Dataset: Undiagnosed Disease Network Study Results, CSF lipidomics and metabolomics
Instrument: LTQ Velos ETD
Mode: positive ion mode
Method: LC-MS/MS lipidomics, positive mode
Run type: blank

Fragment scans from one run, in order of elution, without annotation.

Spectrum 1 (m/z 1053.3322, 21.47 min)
1035.6907 [100]
1013.1345 [30]
995.4133 [44]
990.1606 [55]
971.3588 [32]
965.1536 [94]
963.2772 [51]
681.9505 [50]
595.0374 [35]
537.2314 [64]

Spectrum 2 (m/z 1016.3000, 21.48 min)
357.0685 [60]
356.0711 [48]
355.0713 [57]
343.0153 [24]
287.0066 [23]
285.0105 [37]
281.0509 [33]
239.0768 [29]
238.0797 [26]
237.0800 [100]

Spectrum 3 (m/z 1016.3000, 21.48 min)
981.2582 [18]
967.0130 [100]
506.0889 [10]
505.0854 [28]
432.0843 [10]
431.1196 [28]
430.0886 [14]
429.0502 [12]
357.0943 [14]
355.0458 [11]

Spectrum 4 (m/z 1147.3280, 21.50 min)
1113.3287 [100]
1112.2035 [32]
1110.5612 [9]
1088.1296 [11]
504.9575 [27]
503.1568 [23]
429.1710 [33]
358.9415 [20]
357.0643 [10]
355.0467 [41]

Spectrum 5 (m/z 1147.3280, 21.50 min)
1112.2582 [100]
1096.0837 [12]
1002.6527 [7]
924.8242 [4]
445.2997 [5]
430.0724 [6]
429.0424 [14]
354.9821 [11]
265.0137 [7]

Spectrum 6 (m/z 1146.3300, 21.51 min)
1111.3191 [100]
1063.6635 [11]
889.2776 [16]
651.1251 [11]
503.2126 [13]
502.2342 [22]
429.1762 [50]
371.1301 [10]
355.1124 [60]
281.1301 [11]

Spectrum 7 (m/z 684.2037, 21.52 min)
429.0896 [38]
400.9852 [16]
359.0292 [60]
355.0706 [62]
341.0185 [100]
285.0103 [15]
281.0518 [17]
225.0433 [23]
221.0848 [43]
149.0452 [25]

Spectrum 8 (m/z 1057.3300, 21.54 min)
1029.2233 [42]
997.4689 [80]
972.9801 [47]
969.4439 [25]
942.3060 [100]
911.9694 [47]
911.2099 [42]
866.1169 [63]
825.8258 [55]
699.5329 [21]

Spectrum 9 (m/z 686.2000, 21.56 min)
431.0876 [47]
361.0270 [60]
359.0293 [58]
357.0683 [56]
355.0704 [58]
343.0162 [97]
342.0191 [56]
341.0184 [100]
221.0848 [64]
149.0451 [44]

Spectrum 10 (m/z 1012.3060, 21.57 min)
359.0287 [39]
355.0702 [100]
341.0182 [65]
299.0622 [23]
285.0103 [51]
281.0513 [49]
266.9998 [33]
237.0797 [77]
225.0431 [16]
149.0449 [25]

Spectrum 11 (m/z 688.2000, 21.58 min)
361.0268 [62]
357.0682 [54]
345.0139 [38]
344.0166 [45]
343.0161 [100]
342.0188 [42]
341.0182 [37]
223.0808 [35]
221.0847 [41]
149.0451 [43]

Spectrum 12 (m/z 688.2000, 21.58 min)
433.0405 [86]
432.0696 [63]
431.1029 [100]
430.0907 [31]
429.1099 [17]
359.0500 [11]
358.0564 [10]
357.0864 [23]
356.0840 [10]
343.0253 [14]

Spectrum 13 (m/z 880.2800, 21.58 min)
311.0986 [5]
239.0762 [22]
238.0804 [24]
237.0798 [100]
163.0607 [5]

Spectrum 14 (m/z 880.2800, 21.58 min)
831.2434 [100]
830.3638 [13]
237.1098 [11]

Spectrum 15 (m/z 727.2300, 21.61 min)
710.6083 [100]
709.4762 [63]
698.5659 [71]
669.2980 [49]
668.0461 [42]
481.4831 [71]
453.2654 [38]
429.3474 [43]
425.2414 [41]
296.2093 [36]

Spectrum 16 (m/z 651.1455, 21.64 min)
632.5234 [32]
593.1400 [30]
591.0306 [29]
563.1122 [52]
562.0544 [20]
533.0527 [21]
489.1439 [96]
355.0482 [80]
295.0879 [22]
221.0511 [100]

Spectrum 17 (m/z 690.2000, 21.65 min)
690.1941 [26]
435.0812 [42]
434.0966 [53]
433.0858 [100]
432.1164 [49]
431.0701 [45]
359.1407 [16]
358.0681 [11]
357.2140 [11]
345.1116 [10]

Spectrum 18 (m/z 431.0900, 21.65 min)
431.0876 [8]
361.0269 [67]
360.0298 [9]
359.0293 [11]
343.0163 [100]
342.0188 [15]
341.0179 [19]
151.0417 [11]
149.0451 [30]
147.0658 [10]

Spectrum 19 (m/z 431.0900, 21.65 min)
361.0374 [13]
343.0440 [100]
342.0286 [15]
341.0092 [17]

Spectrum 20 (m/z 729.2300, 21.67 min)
712.6279 [39]
711.6361 [100]
699.6823 [35]
694.9849 [28]
671.3419 [41]
668.0901 [23]
644.7488 [18]
617.6144 [22]
615.3685 [20]
566.6371 [20]

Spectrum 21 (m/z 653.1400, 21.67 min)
636.5496 [47]
635.6772 [100]
634.9955 [75]
595.2170 [58]
593.3926 [92]
536.9223 [49]
495.3334 [48]
491.2230 [72]
357.0527 [62]
221.1028 [51]

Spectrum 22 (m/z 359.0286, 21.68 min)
343.0519 [24]
342.3187 [19]
341.2559 [100]
315.0235 [13]
299.1424 [29]
271.1386 [65]
270.0557 [66]
269.1135 [38]
268.2456 [41]
239.1147 [11]

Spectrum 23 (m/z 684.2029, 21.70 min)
429.0894 [37]
400.9853 [15]
359.0291 [63]
355.0703 [63]
341.0183 [100]
285.0101 [15]
281.0515 [19]
225.0432 [25]
221.0847 [45]
149.0451 [26]

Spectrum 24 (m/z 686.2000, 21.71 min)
431.0875 [43]
361.0268 [60]
359.0295 [57]
357.0684 [69]
355.0701 [59]
343.0161 [100]
342.0189 [52]
341.0182 [94]
221.0846 [65]
149.0450 [42]

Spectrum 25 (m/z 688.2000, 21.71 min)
431.0885 [34]
361.0269 [56]
357.0684 [57]
345.0139 [37]
344.0166 [34]
343.0161 [100]
342.0193 [35]
341.0175 [31]
221.0844 [41]
149.0450 [37]

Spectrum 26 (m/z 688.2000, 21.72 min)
433.1140 [87]
432.1063 [59]
431.1132 [100]
430.1376 [28]
429.0805 [14]
359.0844 [11]
358.0960 [7]
357.0982 [22]
356.1597 [10]
343.0253 [11]

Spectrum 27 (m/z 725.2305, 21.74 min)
717.1556 [72]
708.6793 [65]
707.6279 [100]
706.2012 [29]
695.2552 [23]
689.3241 [43]
651.5742 [29]
579.8023 [35]
367.1046 [23]
325.1091 [34]

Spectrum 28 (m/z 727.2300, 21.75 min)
710.6500 [100]
709.9846 [63]
709.1819 [77]
698.4902 [66]
669.4887 [41]
668.6729 [25]
653.6199 [33]
642.8439 [34]
509.7563 [52]
481.3225 [31]

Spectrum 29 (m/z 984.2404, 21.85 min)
359.0301 [26]
357.0686 [49]
356.0705 [44]
355.0706 [100]
343.0165 [22]
341.0183 [48]
299.0620 [30]
285.0110 [46]
281.0520 [44]
266.9984 [27]

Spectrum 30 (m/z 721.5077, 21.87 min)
721.5131 [100]
704.5522 [8]
703.4677 [14]
686.6039 [4]
677.2057 [4]
663.3986 [9]
661.4335 [14]
636.1879 [6]
605.1887 [3]
591.4532 [4]

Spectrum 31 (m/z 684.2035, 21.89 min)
429.0897 [36]
400.9854 [15]
359.0293 [61]
355.0706 [60]
341.0185 [100]
285.0103 [16]
281.0518 [17]
225.0434 [23]
221.0848 [45]
149.0452 [24]

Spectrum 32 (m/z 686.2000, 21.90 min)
431.0874 [51]
361.0272 [62]
359.0293 [55]
357.0686 [58]
355.0704 [55]
343.0164 [100]
342.0191 [51]
341.0186 [94]
221.0849 [60]
149.0451 [47]

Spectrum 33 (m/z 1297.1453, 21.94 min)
1265.2300 [16]
1263.0911 [100]
1249.1282 [21]
1175.1321 [13]

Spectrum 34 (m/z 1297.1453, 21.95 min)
1280.0748 [4]
1264.0090 [16]
1262.1029 [100]
1248.1466 [23]
1174.1608 [16]

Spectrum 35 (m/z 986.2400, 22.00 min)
879.2886 [100]
878.5938 [41]
877.2214 [6]
863.1286 [15]
862.2250 [5]
861.0979 [22]
847.1838 [17]
846.3049 [6]

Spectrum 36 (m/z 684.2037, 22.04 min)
429.0899 [35]
400.9856 [15]
359.0296 [62]
355.0708 [60]
341.0188 [100]
285.0107 [14]
281.0521 [19]
225.0435 [23]
221.0850 [43]
149.0453 [25]

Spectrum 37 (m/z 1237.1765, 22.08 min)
1221.0624 [13]
1204.9888 [28]
1203.2087 [49]
1202.5107 [13]
1189.0559 [100]
1115.2051 [12]
1101.0743 [33]
1100.1388 [6]

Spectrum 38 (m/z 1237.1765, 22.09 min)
1220.1385 [14]
1204.0748 [26]
1203.3761 [6]
1202.0500 [57]
1188.0206 [100]
1114.0398 [18]
1100.0352 [29]
1099.1954 [6]

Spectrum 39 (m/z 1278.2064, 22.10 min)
1262.1174 [46]
1260.9977 [28]
1221.6562 [72]
1215.2631 [27]
1205.1250 [46]
1191.1313 [100]
1183.4374 [36]
1151.1130 [46]
1110.0331 [40]
1102.7114 [38]

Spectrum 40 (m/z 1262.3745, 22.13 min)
1247.1206 [5]
1207.3766 [5]
1204.8218 [5]
1174.9622 [100]
1174.1888 [21]
1100.9933 [23]
1086.9424 [7]
953.0477 [4]
891.9789 [6]

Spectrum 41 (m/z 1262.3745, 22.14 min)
1244.6143 [8]
1213.7118 [6]
1174.0770 [100]
1172.9857 [9]
1128.4825 [6]
1100.1207 [17]
1099.4177 [9]
1086.0067 [12]
1061.6169 [5]
411.3398 [6]

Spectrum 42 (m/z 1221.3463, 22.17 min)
1187.3146 [100]
1186.6450 [33]
505.0833 [7]
504.2231 [8]
431.2883 [9]
430.2318 [11]
429.2609 [24]
356.1110 [12]
355.1126 [18]
281.1035 [14]

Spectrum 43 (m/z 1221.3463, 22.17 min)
1186.3331 [100]
1185.3341 [10]
504.1768 [21]
503.2649 [19]
445.3541 [19]
430.1891 [10]
429.1511 [35]
356.1406 [12]
355.0991 [20]
281.1020 [19]

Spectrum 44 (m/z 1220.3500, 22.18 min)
1185.1765 [100]
1184.0375 [17]
577.1880 [8]
502.9788 [27]
445.1396 [8]
429.0514 [47]
371.1356 [7]
355.0281 [22]
341.0753 [9]
281.0851 [10]

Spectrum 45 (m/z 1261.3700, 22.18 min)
1201.8007 [10]
1176.6012 [9]
1173.1501 [100]
1136.8756 [12]
1099.2416 [21]
1039.3248 [13]
1025.7729 [10]
1011.2218 [5]
951.2274 [32]
595.3478 [12]

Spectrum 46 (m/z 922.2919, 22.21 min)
429.0897 [10]
359.0294 [28]
355.0706 [100]
341.0186 [43]
299.0622 [17]
285.0106 [29]
281.0518 [33]
266.9995 [19]
223.0642 [11]
149.0451 [11]

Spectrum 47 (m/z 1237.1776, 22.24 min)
1221.1648 [49]
1220.4639 [13]
1205.3210 [13]
1204.6427 [8]
1203.1293 [42]
1189.1285 [100]
1130.9977 [76]
1115.0842 [38]
1101.1996 [19]
1027.1167 [7]

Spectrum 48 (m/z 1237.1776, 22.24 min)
1220.1946 [39]
1219.3867 [14]
1204.1913 [13]
1202.0767 [36]
1188.1094 [100]
1130.0765 [54]
1129.2233 [13]
1114.2251 [22]
1100.2014 [23]
1025.9539 [9]

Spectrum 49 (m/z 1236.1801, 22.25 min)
1219.0951 [47]
1218.3695 [17]
1203.0380 [20]
1201.2410 [36]
1200.5033 [11]
1187.0446 [100]
1129.1078 [76]
1128.4745 [10]
1113.0387 [44]
1099.0023 [34]

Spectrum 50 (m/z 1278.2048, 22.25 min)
1257.0959 [72]
1236.9044 [23]
1193.1671 [26]
1191.1436 [100]
1188.5504 [46]
1117.3812 [21]
1029.1755 [25]
1004.7402 [10]
892.7513 [18]
799.3969 [14]

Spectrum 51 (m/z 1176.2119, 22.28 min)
1160.0972 [57]
1144.0900 [28]
1128.1122 [100]
1070.2209 [9]
1069.5575 [6]
1053.9550 [22]
1040.2014 [28]
1039.5830 [15]
966.0129 [6]
951.9216 [5]

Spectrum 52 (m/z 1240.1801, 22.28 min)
1223.1134 [54]
1207.2404 [25]
1205.2316 [51]
1191.1700 [100]
1190.2975 [11]
1133.2029 [59]
1132.1694 [16]
1117.1831 [26]
1116.3779 [10]
1103.0753 [32]

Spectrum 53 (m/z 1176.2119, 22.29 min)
1158.9948 [51]
1143.0587 [34]
1141.0579 [6]
1127.0677 [100]
1125.8656 [4]
1091.2769 [6]
1069.1473 [10]
1052.9846 [21]
1038.9880 [45]
965.0618 [15]

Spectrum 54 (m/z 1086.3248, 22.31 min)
1052.3108 [56]
1038.3447 [100]
1037.4659 [96]
1035.4814 [24]
504.2666 [46]
503.1483 [55]
429.2482 [27]
356.1593 [25]
309.2850 [23]
282.0037 [24]

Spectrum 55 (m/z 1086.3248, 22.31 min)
1069.6821 [23]
1050.5293 [29]
1037.1591 [100]
1035.7795 [20]
982.2386 [22]
577.1915 [23]
502.9553 [87]
429.1470 [46]
355.0815 [45]
266.8698 [16]

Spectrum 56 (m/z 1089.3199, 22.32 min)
1074.7151 [21]
1054.4972 [49]
1040.3176 [100]
985.1417 [24]
619.5084 [15]
505.1240 [61]
504.0202 [25]
503.1810 [16]
355.9608 [35]
344.1129 [21]

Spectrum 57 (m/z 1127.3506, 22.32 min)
1092.3973 [7]
1079.5294 [30]
1074.9167 [7]
1040.2046 [100]
965.0316 [13]
951.9705 [15]
927.3938 [14]
832.1832 [29]
684.1437 [27]
550.1239 [8]

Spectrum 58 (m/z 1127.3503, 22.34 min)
1127.3479 [100]
1109.8174 [23]
1090.8765 [8]
1089.5969 [3]
1087.9318 [7]
1076.1544 [5]
1039.1954 [21]
1023.6650 [6]
965.3362 [8]
682.9874 [3]

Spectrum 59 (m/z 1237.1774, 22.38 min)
1220.9293 [97]
1205.0409 [46]
1203.0564 [64]
1189.0375 [100]
1188.4261 [26]
1131.2076 [13]
1130.4873 [6]
1114.9983 [36]
1100.9871 [46]
1027.0526 [13]

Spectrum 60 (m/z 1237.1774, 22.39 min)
1220.0908 [92]
1204.1344 [34]
1203.2057 [10]
1202.0632 [73]
1188.1125 [100]
1187.4105 [15]
1130.1801 [14]
1113.9722 [30]
1099.9298 [47]
1026.1470 [9]

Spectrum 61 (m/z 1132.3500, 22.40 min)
1115.8038 [27]
1113.9108 [56]
1096.4808 [98]
1085.8479 [84]
1068.8912 [91]
1028.0618 [87]
962.9840 [37]
714.0531 [48]
596.7363 [100]
361.9028 [55]

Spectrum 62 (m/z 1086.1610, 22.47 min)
1070.0388 [6]
1069.0255 [100]
1067.7861 [5]
1053.1451 [49]
1052.4833 [11]
965.2037 [11]

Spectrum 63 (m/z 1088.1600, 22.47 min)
1071.2738 [99]
1070.6440 [91]
1054.9915 [100]
1043.9048 [4]
966.9772 [24]
959.8604 [6]
359.0087 [5]

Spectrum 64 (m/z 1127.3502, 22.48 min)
1112.0126 [85]
1088.7548 [44]
1086.1960 [63]
1069.7346 [44]
1069.1162 [36]
1041.1223 [100]
1040.4728 [39]
1003.5590 [35]
885.2460 [44]
503.1847 [70]

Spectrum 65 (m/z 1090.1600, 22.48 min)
1073.7797 [7]
1073.0585 [99]
1060.0416 [6]
1057.0793 [100]
1055.8877 [5]
1048.5316 [5]
969.1880 [12]
805.2889 [5]
746.8977 [8]

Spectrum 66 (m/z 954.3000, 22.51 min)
311.0985 [5]
239.0762 [18]
238.0805 [24]
237.0798 [100]
223.0639 [4]
163.0607 [4]

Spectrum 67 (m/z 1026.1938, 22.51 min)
729.9252 [100]
728.9242 [50]
655.9059 [29]
595.9387 [40]
594.9386 [34]
460.9523 [28]
400.9856 [27]
221.0848 [58]
149.0452 [85]
147.0660 [29]

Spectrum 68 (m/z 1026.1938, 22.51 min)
1010.1032 [18]
1009.1205 [9]
994.1019 [100]
993.2477 [37]
906.0372 [18]
905.0425 [6]

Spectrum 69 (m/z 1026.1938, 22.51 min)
742.9777 [26]
728.9247 [100]
654.9055 [32]
594.9389 [51]
534.9719 [36]
460.9527 [35]
400.9857 [29]
221.0850 [51]
149.0453 [65]
147.0661 [22]

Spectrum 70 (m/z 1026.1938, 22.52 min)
1009.0994 [17]
993.1509 [100]
905.1356 [19]

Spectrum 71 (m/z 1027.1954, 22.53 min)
745.9764 [22]
731.9236 [86]
730.9249 [65]
729.9286 [31]
597.9362 [25]
596.9357 [34]
536.9708 [24]
221.0851 [53]
149.0452 [100]
147.0662 [31]

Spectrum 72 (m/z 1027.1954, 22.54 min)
1012.2682 [20]
1011.5200 [8]
996.2073 [100]
995.2538 [28]
908.1907 [14]
907.2870 [6]

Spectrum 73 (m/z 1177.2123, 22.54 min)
1160.9840 [55]
1145.1532 [17]
1143.7826 [5]
1143.0804 [100]
1128.9930 [51]
1055.0715 [11]
1041.0667 [30]
1040.0205 [5]
967.1122 [9]
953.0866 [7]

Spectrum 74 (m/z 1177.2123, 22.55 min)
1160.2529 [45]
1159.6128 [16]
1144.0474 [19]
1142.1075 [100]
1128.1429 [48]
1054.1428 [11]
1053.0034 [5]
1040.0851 [29]
1039.0929 [6]
966.0679 [7]

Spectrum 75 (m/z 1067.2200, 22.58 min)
1049.3829 [100]
1029.6719 [27]
1009.5935 [29]
982.4565 [56]
979.1468 [76]
951.3363 [28]
709.2584 [28]
697.1699 [62]
688.3635 [27]
627.7149 [44]

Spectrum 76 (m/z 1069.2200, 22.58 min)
1053.3036 [22]
1039.8496 [35]
1025.8684 [42]
1009.8540 [28]
1006.7890 [69]
984.2048 [82]
981.1855 [86]
907.1197 [100]
831.0052 [26]
817.2593 [40]

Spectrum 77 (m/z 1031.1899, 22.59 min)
733.9188 [77]
732.9226 [100]
731.9228 [56]
730.9244 [39]
657.9077 [28]
597.9407 [33]
596.9388 [36]
221.0848 [43]
149.0452 [92]
147.0662 [33]

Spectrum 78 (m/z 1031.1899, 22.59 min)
1014.0474 [22]
1013.1481 [14]
998.0887 [100]
997.1416 [49]
910.0400 [14]
909.0814 [11]

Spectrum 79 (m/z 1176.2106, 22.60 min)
1159.1180 [60]
1157.9830 [5]
1143.1896 [26]
1141.1520 [100]
1127.1541 [86]
1053.1221 [22]
1039.1263 [64]
965.0833 [13]
951.1411 [9]

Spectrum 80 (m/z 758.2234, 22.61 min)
415.0379 [55]
359.0296 [44]
355.0708 [43]
341.0187 [72]
299.0624 [57]
281.0520 [100]
225.0435 [25]
221.0850 [46]
149.0453 [53]
147.0661 [18]

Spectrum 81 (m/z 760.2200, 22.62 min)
415.0375 [36]
359.0293 [39]
355.0708 [38]
341.0185 [61]
299.0623 [64]
283.0490 [35]
282.0522 [44]
281.0518 [100]
221.0848 [58]
149.0452 [77]

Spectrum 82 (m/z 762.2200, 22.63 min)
343.0165 [66]
342.0190 [51]
341.0184 [50]
301.0598 [47]
299.0622 [55]
283.0491 [80]
282.0524 [78]
281.0518 [88]
221.0848 [62]
149.0452 [100]

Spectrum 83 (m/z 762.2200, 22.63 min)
507.0529 [59]
506.0955 [100]
505.1249 [98]
504.1542 [49]
432.0919 [43]
431.1184 [55]
284.0341 [34]
283.0564 [86]
282.0871 [65]
281.0729 [80]

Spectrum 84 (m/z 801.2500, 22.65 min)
783.7960 [59]
759.8495 [21]
741.2326 [54]
723.5261 [26]
713.4463 [50]
586.4838 [33]
549.5906 [19]
548.5745 [100]
356.0517 [22]
325.0164 [72]

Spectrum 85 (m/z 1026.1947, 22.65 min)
743.9768 [28]
729.9244 [100]
728.9240 [48]
595.9380 [47]
594.9393 [29]
535.9713 [26]
400.9851 [26]
221.0848 [57]
149.0451 [77]
147.0660 [34]

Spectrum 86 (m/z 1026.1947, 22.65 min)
1010.1003 [27]
994.2669 [100]
993.6046 [17]
906.1453 [19]

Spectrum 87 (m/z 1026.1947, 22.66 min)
742.9755 [22]
728.9243 [100]
654.9052 [30]
594.9387 [41]
534.9711 [31]
460.9523 [26]
400.9857 [22]
221.0847 [51]
149.0453 [65]
147.0659 [20]

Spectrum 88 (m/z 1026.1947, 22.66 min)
1009.1886 [24]
993.1600 [100]
905.1526 [20]

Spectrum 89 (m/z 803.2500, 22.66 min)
773.2751 [54]
767.6783 [39]
743.1216 [56]
729.3483 [42]
715.9198 [100]
715.2076 [56]
686.5853 [70]
601.1489 [61]
460.9782 [84]
400.9640 [59]

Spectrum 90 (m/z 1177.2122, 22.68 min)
1161.2769 [20]
1145.3591 [6]
1143.2179 [100]
1142.1432 [19]
1129.1411 [65]
1071.0237 [18]
1055.1199 [15]
1041.1183 [56]
967.2534 [12]
953.2696 [10]

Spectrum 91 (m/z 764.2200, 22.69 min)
509.0485 [54]
508.0786 [52]
507.0862 [100]
506.0772 [49]
433.0760 [51]
432.1025 [32]
285.0344 [41]
284.0244 [47]
283.0428 [79]
282.0214 [34]

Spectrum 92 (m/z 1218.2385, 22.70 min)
1150.6228 [31]
1149.5430 [100]
1133.1509 [76]
1130.0282 [31]
1117.4115 [40]
1055.1516 [31]
1042.1069 [88]
1018.6970 [34]
822.6084 [43]
771.6293 [30]

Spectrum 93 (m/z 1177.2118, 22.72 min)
1159.9558 [26]
1144.2590 [12]
1142.2009 [100]
1141.4890 [10]
1128.0992 [31]
1070.0586 [14]
1054.1809 [13]
1040.0774 [33]
1039.2583 [10]
966.2040 [8]

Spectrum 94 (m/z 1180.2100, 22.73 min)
1163.1699 [12]
1146.9471 [13]
1145.0133 [100]
1131.0369 [41]
1130.3921 [7]
1073.1486 [8]
1057.0999 [11]
1043.1254 [30]
1041.9811 [10]
969.0063 [6]

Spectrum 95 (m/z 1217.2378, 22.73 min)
1181.3784 [50]
1173.7710 [35]
1158.6819 [44]
1151.7758 [14]
1056.2349 [54]
1046.7850 [48]
753.5295 [100]
693.1024 [42]
634.0759 [74]

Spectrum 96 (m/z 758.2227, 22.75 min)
415.0374 [50]
359.0294 [45]
355.0704 [47]
341.0185 [72]
299.0621 [58]
281.0517 [100]
225.0434 [25]
221.0848 [46]
149.0451 [54]
147.0660 [19]

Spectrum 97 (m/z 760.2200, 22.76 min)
355.0702 [35]
343.0162 [42]
341.0186 [61]
299.0626 [61]
283.0494 [40]
282.0521 [40]
281.0518 [100]
221.0848 [57]
149.0451 [84]
147.0659 [34]

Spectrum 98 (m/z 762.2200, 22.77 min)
417.0328 [55]
361.0271 [51]
343.0157 [78]
301.0597 [80]
299.0617 [52]
283.0490 [93]
282.0515 [60]
281.0519 [97]
221.0849 [68]
149.0452 [100]

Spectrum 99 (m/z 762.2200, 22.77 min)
507.0887 [83]
506.0790 [83]
505.1066 [100]
433.1293 [24]
432.1292 [38]
431.1136 [60]
284.0108 [26]
283.0203 [90]
282.0584 [53]
281.0576 [55]

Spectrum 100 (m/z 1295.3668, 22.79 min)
1261.1071 [100]
1259.8596 [27]
1247.1949 [5]
503.0685 [19]
445.2201 [5]
430.0464 [7]
429.0950 [23]
371.2520 [6]
356.1502 [10]
355.0440 [25]
